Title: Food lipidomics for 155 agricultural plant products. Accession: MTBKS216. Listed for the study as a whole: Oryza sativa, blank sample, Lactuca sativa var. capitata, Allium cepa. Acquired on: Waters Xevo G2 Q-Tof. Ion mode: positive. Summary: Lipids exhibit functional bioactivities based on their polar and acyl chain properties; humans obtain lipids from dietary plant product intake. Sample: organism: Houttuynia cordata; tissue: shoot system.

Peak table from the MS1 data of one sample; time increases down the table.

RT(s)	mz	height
44	224.113	4.5e2
44	288.283	2.8e2
44	494.183	5.7e2
44	300.217	4.6e2
44	184.097	3.8e2
44	190.959	6.7e2
44	449.253	5.3e2
44	136.120	4.0e2
44	172.166	3.4e2
45	171.147	7.5e2
45	149.021	4.3e2
45	733.278	3.2e2
45	181.122	5.6e2
45	255.229	4.2e2
45	492.333	3.7e2
45	202.123	2.2e3
45	177.089	3.1e2
45	466.311	3.0e2
45	464.310	6.0e2
45	418.262	4.8e2
45	254.222	4.4e2
45	432.177	3.9e2
46	227.064	2.0e3
46	187.148	1.7e3
46	478.183	1.4e3
46	149.133	1.1e3
46	155.973	2.9e2
46	238.085	1.0e3
46	270.206	7.8e2
46	485.179	3.7e2
46	283.183	3.3e2
46	219.155	2.9e2
46	451.290	7.1e2
46	182.989	7.0e2
46	461.283	5.8e2
46	181.048	5.5e2
46	237.181	4.3e2
46	732.258	3.3e2
47	177.129	9.6e2
47	236.208	8.7e2
47	435.268	8.3e2
47	303.053	6.0e2
47	306.114	5.8e2
47	149.130	5.4e2
47	491.160	4.1e2
47	219.160	3.5e2
47	211.125	3.3e2
47	217.143	3.0e2
47	129.104	3.0e2
48	455.240	1.5e3
48	236.212	6.9e2
48	215.146	8.7e2
48	257.244	8.2e2
48	196.145	6.6e2
48	188.961	6.4e2
49	450.289	1.4e3
49	217.197	4.5e2
49	237.213	3.3e2
49	716.271	2.7e2
49	121.102	4.3e2
49	244.268	3.9e2
49	303.046	3.1e2
49	199.170	3.1e2
50	732.271	8.5e2
50	748.263	4.9e2
50	461.289	4.4e2
50	198.163	3.2e2
50	181.051	5.5e2
50	288.289	5.3e2
50	492.337	4.3e2
50	182.984	4.2e2
51	137.134	1.9e3
51	155.144	1.4e3
51	123.113	2.8e2
51	238.085	7.7e2
51	215.142	7.5e2
51	207.163	3.0e2
51	306.121	2.8e2
51	137.132	2.3e3
51	253.214	1.9e3
51	197.152	6.1e2
51	478.315	4.6e2
51	236.200	3.8e2
51	452.306	3.5e2
51	492.321	6.2e2
51	432.272	5.5e2
51	155.979	3.2e2
51	211.134	3.2e2
52	257.175	1.1e3
52	227.059	9.8e2
52	464.302	9.4e2
52	297.226	7.9e2
52	171.153	7.2e2
52	163.039	1.1e3
52	170.129	6.5e2
52	435.256	5.3e2
52	355.104	4.6e2
52	153.128	3.3e2
52	251.191	3.1e2
52	219.178	2.7e2
52	450.283	1.8e3
52	493.172	4.9e2
52	387.175	4.6e2
53	129.099	4.2e2
53	252.089	3.7e2
53	111.092	4.2e2
53	138.133	4.7e2
53	465.310	3.6e2
54	288.287	5.4e2
54	451.283	4.9e2
54	714.252	4.2e2
54	733.267	3.6e2
54	716.270	3.4e2
54	461.282	2.9e2
54	181.122	2.1e3
54	244.268	3.6e2
54	211.131	3.5e2
54	401.271	7.0e2
54	155.970	6.6e2
54	135.115	6.1e2
54	236.207	5.6e2
54	717.263	3.9e2
54	144.979	3.5e2
55	190.957	8.8e2
55	155.149	3.5e2
55	475.298	3.3e2
55	197.007	2.8e2
55	491.158	4.0e2
55	149.024	3.7e2
55	387.172	2.9e2
55	421.294	9.6e2
55	156.136	4.2e2
55	257.240	4.0e2
55	439.237	3.4e2
55	254.214	3.3e2
55	196.995	5.1e2
55	251.198	4.5e2
55	209.191	3.5e2
55	123.118	2.8e2
56	267.210	4.3e2
56	398.136	3.9e2
56	235.202	2.1e3
56	270.208	6.1e2
56	220.172	3.3e2
57	401.266	1.5e3
57	453.326	7.9e2
57	418.259	6.3e2
57	282.205	5.8e2
57	197.002	5.7e2
57	294.203	8.7e2
57	228.172	8.6e2
57	188.957	7.1e2
57	217.197	5.3e2
57	237.219	3.5e2
57	464.292	3.6e2
57	716.281	3.2e2
57	309.231	3.1e2
57	171.148	8.8e2
57	435.291	5.7e2
57	733.283	4.0e2
58	201.180	9.3e2
58	402.274	3.6e2
58	599.411	9.7e2
58	277.180	5.3e2
58	170.126	5.3e2
58	242.210	2.9e2
58	362.228	8.2e2
58	203.103	3.0e2
58	144.979	4.6e2
59	222.117	4.5e2
59	732.254	4.5e2
59	439.238	4.4e2
59	294.204	1.4e3
59	479.188	5.7e2
59	241.105	7.7e2
59	439.254	5.8e2
59	328.199	5.7e2
59	195.127	2.7e2
60	478.182	2.0e3
60	399.252	4.3e2
60	113.070	2.7e2
60	221.117	1.7e3
60	277.176	5.7e2
60	402.272	4.4e2
60	732.269	5.7e2
60	277.184	5.6e2
60	295.195	4.0e2
60	434.251	3.3e2
60	401.263	1.0e3
60	201.185	8.2e2
60	181.119	6.1e2
60	447.274	5.8e2
60	144.983	5.4e2
60	155.972	4.9e2
60	182.981	4.8e2
60	419.273	4.5e2
60	475.310	3.2e2
60	284.221	2.9e2
61	531.154	3.2e2
61	327.208	3.0e2
61	171.146	7.3e2
61	149.929	6.0e2
61	476.336	4.0e2
61	270.203	6.2e2
61	732.253	5.4e2
61	399.257	3.1e2
61	322.108	2.7e2
62	303.043	4.3e2
62	732.287	7.7e2
62	201.189	7.6e2
62	217.194	4.5e2
62	236.213	4.5e2
62	259.188	1.2e3
62	155.970	4.1e2
62	453.319	3.4e2
62	294.204	1.4e3
62	355.097	3.1e2
62	135.120	2.8e2
63	476.320	4.7e2
63	147.931	1.3e3
63	448.309	8.0e2
63	277.181	6.1e2
63	201.179	5.4e2
63	433.249	4.0e2
63	401.281	3.9e2
63	434.303	3.1e2
63	714.248	3.7e2
63	440.249	2.9e2
63	170.129	6.2e2
63	165.060	4.1e2
64	277.174	7.2e2
64	746.248	6.0e2
64	731.243	7.1e2
64	732.273	5.3e2
64	732.256	5.1e2
64	188.958	6.5e2
64	434.284	6.4e2
64	201.184	4.2e2
65	478.169	1.1e3
65	197.002	6.2e2
65	206.080	4.8e2
65	309.226	2.8e2
65	418.265	1.6e3
65	253.219	9.2e2
65	439.242	8.0e2
65	163.041	5.9e2
65	284.215	4.7e2
65	149.022	4.3e2
65	144.980	4.2e2
65	199.167	3.7e2
65	144.986	3.1e2
65	448.309	4.4e2
66	433.261	1.2e3
66	190.955	8.1e2
66	217.199	6.7e2
66	191.105	3.4e2
66	453.223	3.4e2
66	714.258	3.3e2
66	121.101	2.9e2
66	149.931	9.2e2
66	199.165	5.4e2
66	270.183	3.8e2
67	171.147	8.9e2
67	303.056	2.9e2
67	197.000	6.8e2
67	188.961	6.1e2
67	155.975	4.3e2
67	716.278	3.5e2
67	391.260	7.1e2
67	169.157	3.6e2
67	733.264	3.2e2
68	600.413	4.4e2
68	144.983	3.8e2
68	600.401	4.0e2
68	310.242	6.5e2
68	235.162	4.1e2
68	732.268	3.2e2
68	373.246	1.3e3
68	163.039	4.7e2
69	453.304	3.1e2
69	599.409	1.3e3
69	283.191	3.3e2
69	327.233	3.1e2
69	163.035	4.9e2
69	251.203	3.6e2
70	297.197	4.4e2
70	221.116	3.6e2
70	310.232	6.9e2
70	235.202	5.6e2
70	477.182	3.2e2
70	129.103	3.1e2
70	600.418	5.2e2
71	226.216	6.6e2
71	303.047	2.9e2
71	240.103	1.7e3
71	155.973	6.5e2
71	600.403	5.0e2
71	453.217	3.0e2
71	344.132	6.2e2
71	170.128	5.5e2
71	171.147	9.8e2
71	311.236	3.0e2
72	373.251	1.2e3
72	149.933	7.2e2
72	195.113	3.0e2
72	149.926	1.2e3
72	220.112	9.1e2
72	345.126	4.3e2
72	391.268	1.3e3
73	240.101	1.9e3
73	599.404	8.2e2
73	188.958	1.0e3
73	227.192	5.4e2
73	318.204	5.2e2
73	167.105	3.7e2
74	344.128	1.1e3
74	198.183	1.0e3
74	498.365	4.4e2
74	206.079	3.4e2
74	226.217	6.1e2
74	163.038	5.2e2
75	200.199	6.7e2
75	475.171	5.5e2
75	301.217	3.3e2
75	198.187	1.9e3
75	267.194	1.4e3
75	199.171	9.2e2
75	345.129	3.8e2
75	301.132	3.0e2
75	280.266	2.8e2
76	190.958	8.7e2
76	241.108	3.3e2
76	173.154	5.3e2
76	251.133	3.5e2
76	111.093	3.3e2
77	335.239	1.4e3
77	182.976	5.1e2
77	298.274	4.2e2
77	209.081	1.6e3
77	227.203	3.3e2
77	276.240	3.2e2
77	196.995	3.2e2
78	518.326	1.1e3
78	167.038	6.6e2
78	391.278	6.1e2
78	317.288	1.4e3
78	265.147	1.3e3
78	191.068	1.1e3
78	167.032	1.0e3
78	169.131	3.2e2
79	251.124	3.9e2
79	155.971	3.2e2
79	335.231	1.3e3
79	150.027	1.0e3
80	466.279	5.9e2
80	873.504	4.9e2
80	191.074	4.8e2
80	301.132	3.2e2
80	386.251	7.4e2
80	188.960	5.9e2
80	293.205	3.2e2
81	280.262	5.5e2
81	267.163	4.3e2
81	165.163	3.5e2
81	281.165	4.2e2
81	265.180	3.8e2
81	253.179	3.3e2
82	599.410	9.9e2
82	298.274	4.3e2
82	149.934	6.2e2
82	170.126	6.0e2
82	146.980	4.5e2
82	730.252	3.7e2
82	356.240	3.7e2
82	169.135	3.0e2
82	170.129	7.3e2
83	122.075	3.4e2
83	599.402	9.2e2
83	303.049	6.1e2
83	391.282	3.4e2
83	265.177	3.0e2
83	746.262	2.9e2
83	196.999	5.0e2
83	149.926	4.2e2
83	153.123	3.5e2
83	188.957	1.1e3
83	251.182	2.8e2
84	184.178	1.6e3
84	518.321	7.6e2
84	873.491	5.9e2
84	235.173	3.2e2
84	182.986	3.8e2
84	320.222	2.1e3
85	324.254	1.1e3
85	253.214	4.8e2
85	730.263	3.4e2
85	600.414	5.8e2
85	184.175	5.3e2
85	398.172	4.5e2
85	181.120	3.6e2
